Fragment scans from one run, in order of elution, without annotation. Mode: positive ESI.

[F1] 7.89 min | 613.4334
141.123 [732], 153.118 [849], 181.157 [766],
196.077 [732], 309.202 [749], 311.292 [816],
337.268 [732], 341.937 [883], 399.341 [799],
411.365 [932], 503.330 [749], 577.943 [766],
579.015 [999], 595.328 [732]

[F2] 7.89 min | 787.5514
172.084 [841], 184.086 [714], 216.986 [841],
289.147 [761], 294.929 [730], 333.209 [730],
377.261 [825], 401.715 [761], 409.140 [856],
422.695 [825], 435.262 [730], 446.267 [999],
675.388 [872], 783.011 [793]

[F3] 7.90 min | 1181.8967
159.075 [73], 173.059 [67], 226.955 [69],
259.089 [70], 411.361 [999], 412.364 [404],
413.370 [67], 429.372 [104], 430.391 [96],
591.427 [604], 592.429 [184], 593.429 [262],
594.387 [76], 1100.733 [79]

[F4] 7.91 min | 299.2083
94.995 [318], 123.120 [344], 125.166 [384],
138.137 [331], 150.128 [357], 153.135 [370],
163.151 [337], 203.180 [324], 220.212 [510],
237.220 [543], 238.225 [999], 261.256 [331],
267.234 [324], 297.237 [536]

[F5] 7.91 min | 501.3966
146.026 [699], 164.122 [882], 208.060 [699],
210.100 [683], 231.128 [966], 243.112 [699],
286.302 [699], 441.329 [866], 463.409 [749],
471.282 [999], 483.382 [716], 486.349 [899],
492.420 [716], 498.804 [699]

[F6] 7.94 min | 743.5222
163.161 [235], 265.030 [230], 272.114 [245],
295.194 [293], 313.162 [240], 379.219 [370],
400.189 [264], 413.386 [279], 465.343 [245],
505.306 [269], 558.353 [264], 573.481 [999],
575.501 [860], 576.510 [283]

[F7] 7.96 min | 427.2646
147.110 [338], 167.104 [398], 180.999 [231],
189.013 [324], 199.118 [217], 244.094 [217],
267.095 [259], 285.182 [217], 295.127 [254],
311.155 [236], 315.121 [476], 351.277 [236],
353.262 [999], 367.102 [231]

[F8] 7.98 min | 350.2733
112.027 [351], 131.001 [402], 151.042 [187],
223.048 [330], 231.142 [267], 239.234 [271],
250.157 [208], 274.156 [368], 295.196 [999],
296.199 [191], 313.200 [291], 313.271 [697],
331.286 [274], 333.977 [198]

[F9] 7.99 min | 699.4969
113.000 [596], 177.093 [449], 201.137 [669],
243.091 [477], 266.185 [495], 333.104 [495],
354.272 [458], 367.182 [999], 367.274 [477],
532.366 [477], 536.395 [458], 623.455 [541],
631.419 [678], 697.413 [834]

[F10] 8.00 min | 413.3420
109.102 [703], 129.057 [327], 158.995 [339],
175.144 [321], 212.130 [345], 295.195 [901],
312.276 [395], 313.195 [413], 349.229 [345],
369.230 [802], 372.778 [327], 394.243 [999],
395.244 [327], 395.364 [444]

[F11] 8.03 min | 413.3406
96.089 [325], 145.104 [290], 147.116 [349],
199.147 [274], 213.166 [337], 247.251 [341],
295.193 [670], 313.209 [337], 395.366 [999],
396.367 [788], 397.374 [270], 410.315 [309],
410.385 [266], 411.240 [333]

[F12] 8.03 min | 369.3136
131.004 [594], 215.178 [608], 217.118 [608],
226.945 [553], 231.140 [553], 238.004 [689],
243.134 [567], 287.310 [594], 334.169 [675],
335.229 [594], 348.185 [567], 348.757 [567],
350.255 [999], 354.227 [553]

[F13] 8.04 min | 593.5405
149.131 [113], 257.241 [105], 263.234 [120],
311.258 [297], 313.271 [999], 314.274 [227],
337.271 [301], 338.273 [263], 339.290 [239],
411.361 [432], 412.365 [104], 575.502 [434],
576.511 [183], 591.369 [445]

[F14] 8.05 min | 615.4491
203.052 [999], 233.178 [338], 253.194 [352],
313.268 [446], 341.110 [367], 406.223 [424],
425.253 [359], 430.815 [352], 588.362 [388],
592.361 [403], 612.926 [367], 613.032 [367],
613.392 [503], 613.474 [532]

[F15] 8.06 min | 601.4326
147.113 [532], 153.125 [510], 221.157 [521],
228.011 [521], 246.020 [532], 369.214 [576],
422.708 [532], 481.333 [597], 502.242 [565],
569.858 [999], 570.376 [510], 577.351 [510],
577.676 [586], 599.382 [760]

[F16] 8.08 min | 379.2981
178.984 [471], 210.123 [712], 211.154 [482],
271.199 [643], 283.078 [482], 291.127 [517],
294.185 [631], 301.210 [482], 303.196 [563],
329.189 [505], 376.276 [482], 376.772 [999],
377.217 [540], 377.253 [505]

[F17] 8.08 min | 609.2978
95.085 [546], 307.257 [726], 475.206 [786],
476.230 [546], 485.234 [820], 513.219 [717],
515.251 [769], 550.257 [999], 551.259 [563],
559.245 [803], 577.257 [615], 591.258 [675],
606.433 [555], 607.040 [641]

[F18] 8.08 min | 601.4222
121.103 [761], 128.874 [903], 159.082 [824],
207.171 [935], 243.001 [888], 279.151 [761],
309.238 [745], 333.166 [745], 389.178 [951],
568.984 [793], 569.337 [745], 570.361 [999],
577.668 [777], 583.679 [808]

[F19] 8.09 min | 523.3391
109.102 [623], 165.031 [796], 166.127 [680],
279.101 [680], 283.261 [999], 288.140 [695],
312.198 [666], 319.185 [637], 397.262 [724],
449.309 [637], 481.322 [651], 482.762 [926],
520.821 [767], 521.162 [637]

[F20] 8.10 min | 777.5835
145.046 [186], 337.275 [239], 339.287 [194],
425.277 [156], 449.293 [176], 495.293 [386],
497.307 [999], 498.307 [305], 499.310 [176],
521.307 [346], 522.308 [338], 523.327 [210],
744.455 [174], 775.520 [562]

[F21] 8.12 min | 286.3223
114.910 [294], 123.047 [312], 137.128 [277],
177.170 [294], 193.099 [271], 208.215 [294],
239.071 [352], 243.233 [999], 244.088 [283],
244.231 [352], 256.906 [306], 268.298 [474],
284.301 [375], 284.335 [404]

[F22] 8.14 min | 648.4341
157.106 [742], 245.891 [817], 325.269 [969],
350.193 [772], 383.179 [772], 511.840 [908],
524.315 [787], 543.564 [787], 582.862 [817],
615.330 [832], 635.425 [878], 645.387 [848],
645.434 [999], 645.974 [939]

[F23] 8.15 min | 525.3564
195.092 [312], 283.264 [680], 298.167 [318],
389.720 [337], 397.754 [343], 483.763 [481],
490.250 [324], 506.304 [368], 509.174 [337],
514.861 [337], 522.596 [612], 523.319 [999],
523.593 [356], 523.825 [487]

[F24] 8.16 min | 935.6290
162.139 [882], 201.123 [862], 230.989 [921],
298.085 [783], 334.922 [940], 341.293 [999],
369.157 [783], 424.169 [862], 476.303 [862],
534.268 [940], 598.236 [901], 656.924 [921],
733.468 [882], 933.051 [823]

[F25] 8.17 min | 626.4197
135.053 [480], 161.125 [418], 313.276 [635],
314.280 [643], 373.186 [596], 467.374 [495],
479.248 [565], 533.671 [527], 569.919 [457],
607.399 [999], 623.394 [604], 623.913 [751],
624.406 [565], 624.894 [557]

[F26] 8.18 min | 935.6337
205.162 [803], 259.083 [803], 273.122 [910],
290.157 [838], 507.855 [767], 525.145 [999],
595.314 [838], 766.471 [821], 799.148 [803],
853.464 [838], 861.623 [821], 865.494 [999],
909.572 [874], 915.656 [892]

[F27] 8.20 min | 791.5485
151.111 [412], 173.044 [524], 226.954 [915],
271.979 [384], 313.267 [755], 438.339 [384],
493.260 [419], 583.906 [405], 629.476 [433],
674.925 [433], 760.480 [489], 788.484 [860],
788.987 [999], 789.482 [510]

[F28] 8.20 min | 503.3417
149.096 [220], 158.990 [215], 197.093 [255],
283.264 [240], 318.233 [235], 321.108 [269],
350.897 [309], 365.670 [255], 377.219 [245],
456.232 [235], 467.093 [225], 492.818 [250],
500.758 [235], 501.372 [999]

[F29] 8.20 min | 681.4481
131.082 [215], 155.179 [269], 255.152 [224],
269.190 [232], 393.418 [228], 425.171 [253],
458.006 [245], 497.307 [999], 498.327 [224],
615.424 [551], 616.418 [245], 678.418 [224],
678.917 [344], 679.405 [278]

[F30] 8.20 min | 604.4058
95.976 [607], 213.021 [595], 293.110 [630],
309.220 [595], 309.278 [999], 423.244 [737],
451.204 [714], 475.344 [607], 501.569 [607],
545.203 [690], 546.231 [725], 547.220 [833],
601.396 [761], 602.395 [678]

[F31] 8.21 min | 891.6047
79.054 [730], 190.124 [999], 230.125 [775],
259.115 [686], 333.166 [716], 350.212 [865],
351.155 [701], 385.090 [760], 501.319 [745],
530.339 [745], 715.479 [730], 833.416 [730],
887.591 [701], 888.847 [716]

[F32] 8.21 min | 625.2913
129.055 [316], 313.271 [629], 451.208 [458],
466.229 [354], 467.242 [399], 467.368 [374],
493.254 [358], 523.227 [374], 524.238 [316],
537.240 [445], 538.251 [999], 539.256 [379],
565.250 [500], 623.415 [350]

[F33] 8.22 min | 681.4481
313.270 [142], 325.211 [999], 326.212 [330],
338.139 [125], 370.152 [161], 379.284 [176],
380.276 [180], 425.182 [277], 497.305 [425],
498.306 [220], 504.832 [125], 615.431 [129],
678.418 [264], 678.917 [182]

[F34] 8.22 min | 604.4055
77.983 [107], 121.103 [174], 218.210 [111],
301.134 [143], 309.275 [262], 325.211 [999],
326.213 [363], 410.252 [115], 425.228 [115],
426.230 [121], 601.405 [190], 601.829 [151],
602.314 [111], 602.404 [289]

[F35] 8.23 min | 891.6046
139.095 [999], 183.142 [966], 217.115 [866],
270.311 [782], 349.668 [883], 350.182 [916],
387.711 [999], 420.244 [966], 481.215 [899],
515.191 [816], 554.423 [899], 667.736 [816],
766.477 [849], 888.182 [816]

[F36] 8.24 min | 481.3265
139.156 [555], 283.261 [684], 303.210 [999],
319.192 [850], 321.205 [610], 338.746 [749],
339.219 [629], 340.705 [592], 343.196 [906],
379.287 [777], 384.185 [629], 444.344 [601],
479.287 [860], 479.379 [638]

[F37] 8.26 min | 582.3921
119.082 [264], 207.172 [226], 207.208 [222],
263.238 [300], 309.272 [448], 310.286 [222],
319.192 [980], 320.197 [280], 321.226 [261],
337.204 [999], 338.216 [258], 419.237 [300],
579.895 [306], 580.391 [416]

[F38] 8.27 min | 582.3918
112.124 [358], 155.102 [484], 174.089 [371],
187.057 [383], 196.086 [421], 234.051 [383],
281.190 [402], 302.216 [358], 309.281 [452],
319.192 [980], 320.198 [434], 321.226 [371],
337.202 [999], 338.212 [698]

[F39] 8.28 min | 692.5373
95.087 [125], 309.169 [189], 313.321 [139],
325.207 [214], 335.162 [157], 409.270 [182],
411.212 [164], 431.313 [205], 489.312 [127],
548.335 [132], 566.849 [130], 589.455 [157],
605.439 [999], 606.443 [362]

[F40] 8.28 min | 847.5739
152.156 [392], 280.263 [535], 299.079 [392],
385.164 [385], 389.783 [392], 393.284 [379],
619.533 [379], 682.633 [627], 683.633 [418],
721.417 [385], 777.547 [424], 778.547 [999],
844.520 [542], 845.533 [477]

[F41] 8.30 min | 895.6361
159.040 [576], 168.108 [705], 299.100 [646],
301.144 [587], 339.304 [564], 494.571 [752],
501.680 [705], 530.389 [776], 539.304 [587],
579.350 [564], 614.402 [811], 891.643 [623],
892.580 [846], 893.547 [999]

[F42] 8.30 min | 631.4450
202.036 [510], 204.054 [703], 269.112 [999],
271.103 [510], 275.179 [500], 313.282 [550],
325.201 [703], 422.196 [520], 468.375 [561],
518.843 [520], 612.406 [744], 613.407 [754],
615.418 [500], 629.402 [500]

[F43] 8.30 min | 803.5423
209.077 [684], 248.162 [643], 303.227 [657],
327.215 [794], 346.153 [643], 351.154 [780],
368.247 [684], 493.352 [726], 523.325 [944],
525.263 [726], 537.313 [999], 627.452 [726],
631.803 [712], 799.565 [808]

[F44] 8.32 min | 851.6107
97.074 [613], 263.235 [680], 325.179 [733],
425.295 [680], 523.349 [653], 543.234 [746],
543.401 [746], 545.342 [720], 635.786 [746],
726.864 [666], 762.795 [733], 847.520 [932],
848.538 [826], 849.544 [999]

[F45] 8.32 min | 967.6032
167.108 [129], 362.916 [163], 363.086 [231],
656.323 [129], 657.342 [156], 658.353 [171],
727.379 [151], 743.402 [146], 839.444 [999],
840.438 [570], 841.446 [246], 868.501 [144],
881.511 [149], 882.478 [171]

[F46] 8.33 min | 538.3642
157.885 [238], 177.111 [275], 190.099 [252],
205.085 [234], 305.911 [234], 309.275 [999],
353.279 [243], 397.259 [535], 397.754 [238],
398.792 [270], 465.266 [261], 502.313 [297],
535.867 [432], 536.571 [522]

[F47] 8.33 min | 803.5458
101.033 [753], 117.032 [753], 195.000 [636],
203.101 [947], 302.094 [661], 385.684 [649],
423.264 [688], 495.565 [688], 523.324 [999],
647.389 [649], 694.457 [674], 706.941 [661],
716.961 [688], 801.474 [869]

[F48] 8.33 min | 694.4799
188.098 [252], 203.049 [319], 277.181 [276],
358.227 [262], 447.883 [252], 483.260 [304],
517.389 [314], 560.344 [257], 560.890 [257],
605.422 [257], 616.337 [271], 691.455 [285],
691.980 [999], 692.490 [485]

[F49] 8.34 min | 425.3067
101.047 [944], 185.133 [981], 196.993 [890],
211.059 [836], 217.153 [854], 222.969 [999],
269.232 [836], 288.921 [944], 302.330 [817],
327.181 [890], 333.307 [944], 406.255 [817],
406.371 [890], 423.783 [963]

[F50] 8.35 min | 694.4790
119.087 [487], 173.093 [462], 195.098 [705],
311.295 [646], 362.295 [571], 398.768 [504],
480.857 [554], 517.357 [781], 533.335 [470],
605.440 [554], 653.423 [571], 691.460 [940],
691.965 [907], 692.465 [999]

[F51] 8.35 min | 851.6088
146.057 [736], 151.112 [592], 210.160 [697],
356.053 [631], 362.962 [697], 455.203 [710],
457.214 [907], 494.290 [776], 523.354 [671],
524.260 [592], 589.448 [671], 737.409 [999],
848.511 [776], 849.531 [789]

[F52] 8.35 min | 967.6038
177.094 [227], 203.052 [231], 363.078 [290],
477.152 [392], 614.411 [223], 618.245 [321],
657.345 [259], 658.347 [231], 730.358 [262],
839.441 [999], 841.467 [325], 842.459 [235],
872.467 [227], 921.528 [243]

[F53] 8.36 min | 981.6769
159.112 [607], 203.047 [670], 289.114 [607],
299.141 [582], 325.227 [620], 331.196 [582],
398.157 [696], 430.682 [582], 539.299 [632],
570.251 [620], 631.399 [784], 852.493 [696],
860.011 [696], 979.595 [999]

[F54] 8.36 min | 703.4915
171.139 [105], 185.181 [91], 233.067 [103],
290.181 [89], 311.258 [102], 362.925 [105],
465.318 [91], 597.336 [103], 668.868 [89],
670.423 [93], 672.430 [999], 672.933 [463],
673.508 [100], 700.924 [203]

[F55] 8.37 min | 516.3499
124.078 [238], 140.146 [257], 199.124 [309],
221.136 [243], 309.277 [999], 310.287 [228],
376.790 [257], 437.062 [233], 455.114 [228],
479.311 [314], 480.844 [252], 495.317 [224],
505.831 [447], 514.313 [524]

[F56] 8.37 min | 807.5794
97.100 [208], 225.153 [228], 255.063 [196],
289.185 [220], 356.925 [298], 609.464 [200],
627.454 [265], 639.420 [200], 654.870 [237],
803.481 [261], 803.585 [216], 804.488 [339],
804.550 [404], 805.505 [999]

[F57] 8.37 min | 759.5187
163.032 [547], 237.225 [494], 263.225 [484],
264.146 [621], 278.251 [557], 313.269 [915],
314.280 [999], 339.290 [589], 381.237 [557],
421.278 [526], 443.133 [579], 539.383 [494],
576.483 [652], 614.737 [557]

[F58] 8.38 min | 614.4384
341.249 [348], 342.129 [316], 350.170 [323],
350.893 [341], 357.200 [487], 444.067 [341],
450.232 [323], 516.336 [310], 593.266 [373],
609.274 [569], 611.269 [999], 612.274 [500],
612.373 [790], 612.405 [310]

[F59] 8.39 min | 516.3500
226.948 [208], 232.132 [277], 266.250 [246],
309.278 [999], 310.279 [406], 373.206 [321],
475.314 [236], 480.797 [236], 505.335 [674],
505.842 [400], 513.317 [302], 513.849 [227],
514.318 [501], 514.356 [230]

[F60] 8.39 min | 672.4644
125.100 [395], 152.063 [432], 201.002 [365],
232.137 [387], 239.237 [395], 313.269 [537],
327.239 [380], 471.253 [432], 637.429 [477],
669.408 [417], 669.964 [999], 670.416 [440],
670.523 [611], 670.960 [686]

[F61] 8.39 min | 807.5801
141.095 [375], 148.085 [362], 195.006 [316],
275.203 [394], 335.214 [342], 337.174 [355],
414.204 [329], 494.282 [519], 523.309 [447],
693.380 [460], 775.534 [355], 803.560 [914],
804.574 [710], 805.514 [999]

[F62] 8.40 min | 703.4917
201.106 [340], 335.233 [361], 339.284 [368],
350.300 [340], 435.354 [375], 458.232 [354],
503.397 [411], 505.389 [368], 523.325 [446],
672.432 [999], 672.941 [574], 673.927 [347],
701.395 [361], 701.446 [545]

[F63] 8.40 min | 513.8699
95.085 [348], 177.112 [522], 232.130 [367],
254.136 [348], 309.276 [999], 310.281 [541],
375.208 [425], 395.216 [367], 405.221 [380],
453.354 [367], 471.342 [625], 480.301 [522],
503.438 [380], 505.333 [554]

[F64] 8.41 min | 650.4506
166.086 [134], 254.141 [145], 283.265 [166],
319.196 [138], 388.284 [177], 413.220 [142],
442.128 [156], 632.434 [142], 639.436 [160],
639.938 [206], 647.424 [173], 647.947 [675],
648.381 [171], 648.439 [999]

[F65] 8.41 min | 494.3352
136.119 [351], 177.114 [379], 221.068 [400],
265.256 [400], 291.263 [427], 309.279 [999],
310.278 [448], 316.192 [379], 397.272 [379],
398.761 [365], 421.200 [351], 443.234 [448],
491.804 [400], 492.259 [372]

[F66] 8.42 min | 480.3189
179.130 [291], 185.157 [369], 236.243 [303],
265.260 [309], 275.053 [381], 307.679 [375],
309.279 [999], 310.274 [416], 332.752 [291],
353.138 [309], 361.050 [297], 363.216 [363],
462.331 [291], 477.793 [303]

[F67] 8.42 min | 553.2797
132.986 [540], 218.993 [460], 265.137 [440],
362.231 [460], 365.081 [450], 396.091 [500],
413.228 [479], 418.903 [460], 419.186 [479],
506.206 [520], 516.332 [839], 516.816 [999],
535.360 [430], 551.360 [569]

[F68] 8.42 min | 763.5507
167.106 [438], 195.005 [599], 229.144 [791],
254.085 [453], 289.161 [699], 337.274 [461],
377.211 [500], 470.266 [553], 514.413 [546],
591.819 [515], 748.521 [500], 759.472 [776],
759.578 [576], 761.467 [999]

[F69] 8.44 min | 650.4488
144.109 [380], 171.177 [312], 177.155 [331],
184.123 [319], 317.277 [337], 318.192 [312],
396.347 [307], 502.422 [307], 614.560 [307],
640.058 [325], 647.570 [588], 648.090 [999],
648.568 [497], 648.579 [325]

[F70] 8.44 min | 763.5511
121.123 [599], 195.048 [566], 216.245 [622],
313.336 [999], 387.266 [754], 470.379 [688],
487.394 [644], 497.265 [599], 553.367 [943],
586.565 [555], 628.526 [821], 658.557 [644],
759.643 [732], 761.640 [710]

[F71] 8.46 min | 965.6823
185.181 [434], 207.183 [417], 353.387 [426],
553.501 [631], 554.499 [426], 708.751 [426],
753.697 [999], 755.685 [565], 782.386 [417],
787.818 [426], 843.826 [573], 880.861 [541],
893.976 [475], 949.931 [467]

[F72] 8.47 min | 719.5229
95.091 [874], 167.103 [858], 184.068 [796],
389.417 [889], 394.401 [749], 422.387 [734],
426.290 [718], 437.317 [889], 494.432 [734],
543.051 [734], 609.688 [765], 686.700 [999],
715.738 [734], 717.749 [843]

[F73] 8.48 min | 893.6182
115.133 [524], 186.234 [824], 291.885 [582],
313.344 [815], 315.154 [475], 322.239 [495],
421.487 [456], 477.887 [475], 498.393 [495],
553.498 [669], 606.644 [553], 890.001 [766],
891.923 [999], 891.968 [795]

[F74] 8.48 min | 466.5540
109.147 [709], 145.083 [741], 159.186 [805],
161.202 [854], 188.111 [709], 239.128 [757],
249.227 [789], 295.330 [805], 311.317 [983],
311.352 [693], 313.343 [757], 327.344 [725],
441.465 [999], 463.464 [773]

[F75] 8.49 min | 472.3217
153.154 [405], 177.063 [371], 218.193 [425],
236.277 [405], 317.880 [351], 337.816 [351],
348.371 [371], 371.377 [391], 449.426 [358],
461.508 [688], 467.743 [459], 469.501 [999],
469.987 [500], 470.493 [385]

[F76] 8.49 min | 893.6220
145.090 [339], 185.231 [999], 186.235 [278],
261.253 [289], 404.470 [289], 509.263 [272],
553.496 [311], 707.257 [266], 796.883 [327],
890.007 [311], 890.938 [322], 891.018 [366],
891.392 [327], 891.944 [483]

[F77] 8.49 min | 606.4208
221.235 [318], 229.262 [210], 260.234 [202],
313.344 [584], 339.395 [202], 375.358 [206],
400.903 [226], 573.725 [214], 596.149 [193],
596.664 [206], 603.652 [322], 604.165 [628],
604.629 [210], 604.674 [999]

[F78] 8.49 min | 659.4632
233.202 [353], 236.249 [371], 254.251 [323],
387.396 [299], 392.433 [999], 393.402 [317],
399.354 [353], 401.397 [323], 425.467 [299],
628.672 [622], 629.184 [353], 639.764 [431],
644.654 [299], 657.560 [425]

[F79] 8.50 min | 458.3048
129.951 [674], 166.160 [674], 191.193 [649],
232.237 [724], 274.179 [649], 288.263 [999],
292.320 [749], 311.837 [674], 369.316 [712],
379.449 [824], 391.328 [749], 418.411 [712],
455.522 [737], 456.524 [812]

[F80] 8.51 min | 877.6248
226.182 [690], 252.935 [666], 257.220 [749],
295.270 [690], 302.201 [571], 309.345 [999],
351.320 [571], 397.354 [606], 425.384 [773],
566.465 [630], 725.986 [690], 825.833 [606],
874.740 [856], 874.820 [690]

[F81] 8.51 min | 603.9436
166.127 [568], 214.155 [547], 294.293 [526],
298.741 [568], 313.325 [536], 321.267 [757],
333.257 [999], 446.822 [652], 483.881 [589],
538.940 [568], 596.031 [736], 598.039 [536],
601.545 [631], 601.693 [547]

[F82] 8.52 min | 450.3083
173.138 [427], 183.127 [591], 186.201 [436],
199.170 [527], 277.170 [490], 309.344 [672],
321.331 [591], 323.103 [472], 325.269 [899],
355.308 [645], 395.456 [490], 399.412 [563],
409.265 [481], 447.867 [999]

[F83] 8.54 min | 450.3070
107.085 [342], 215.106 [370], 240.106 [363],
265.254 [475], 337.185 [322], 355.220 [322],
379.282 [412], 411.285 [322], 412.258 [384],
413.184 [356], 447.271 [349], 447.340 [328],
447.781 [999], 448.288 [363]

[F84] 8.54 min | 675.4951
98.978 [733], 157.106 [683], 241.137 [866],
245.140 [832], 247.120 [882], 290.069 [949],
332.901 [699], 606.893 [816], 614.395 [999],
614.896 [749], 615.414 [882], 643.760 [699],
666.673 [782], 672.521 [733]

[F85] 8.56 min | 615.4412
196.105 [130], 197.132 [125], 248.159 [125],
393.173 [125], 555.418 [130], 584.382 [999],
584.499 [127], 584.881 [386], 585.388 [175],
592.376 [127], 595.858 [182], 601.506 [173],
613.364 [146], 613.888 [182]

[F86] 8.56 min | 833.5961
119.086 [623], 273.169 [610], 309.275 [701],
313.263 [610], 364.188 [753], 375.296 [662],
425.282 [662], 554.316 [662], 592.497 [610],
593.509 [636], 693.403 [726], 803.001 [804],
829.599 [999], 831.417 [636]

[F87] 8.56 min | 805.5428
157.068 [83], 203.064 [106], 226.945 [110],
301.103 [81], 312.248 [81], 484.779 [93],
495.293 [254], 521.299 [221], 523.319 [144],
524.320 [91], 551.276 [150], 802.475 [93],
803.490 [243], 803.561 [999]

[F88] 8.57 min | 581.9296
123.040 [584], 247.235 [561], 254.142 [999],
255.231 [561], 322.243 [573], 332.232 [662],
418.716 [606], 459.319 [718], 461.770 [854],
538.227 [561], 573.391 [707], 573.891 [763],
575.415 [718], 580.338 [685]

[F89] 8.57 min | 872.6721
147.116 [731], 175.115 [609], 184.073 [682],
226.951 [621], 235.127 [780], 309.277 [987],
412.241 [694], 425.281 [609], 448.220 [658],
471.339 [719], 803.568 [694], 805.518 [609],
806.510 [621], 869.531 [999]

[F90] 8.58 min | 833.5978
309.274 [765], 829.595 [999], 831.534 [882],
831.691 [675]

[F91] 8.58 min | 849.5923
185.153 [999], 186.158 [298], 391.907 [356],
535.207 [304], 553.305 [479], 723.440 [333],
724.393 [310], 808.001 [386], 845.523 [607],
845.585 [397], 846.525 [473], 846.570 [450],
847.011 [321], 847.530 [350]

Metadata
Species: Cyanobacteria
Mass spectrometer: maXis
Preparation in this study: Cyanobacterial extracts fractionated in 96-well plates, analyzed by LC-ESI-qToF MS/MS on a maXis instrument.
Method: LC-ESI-qToF MS/MS, maXis
Data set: Cyanobacteria
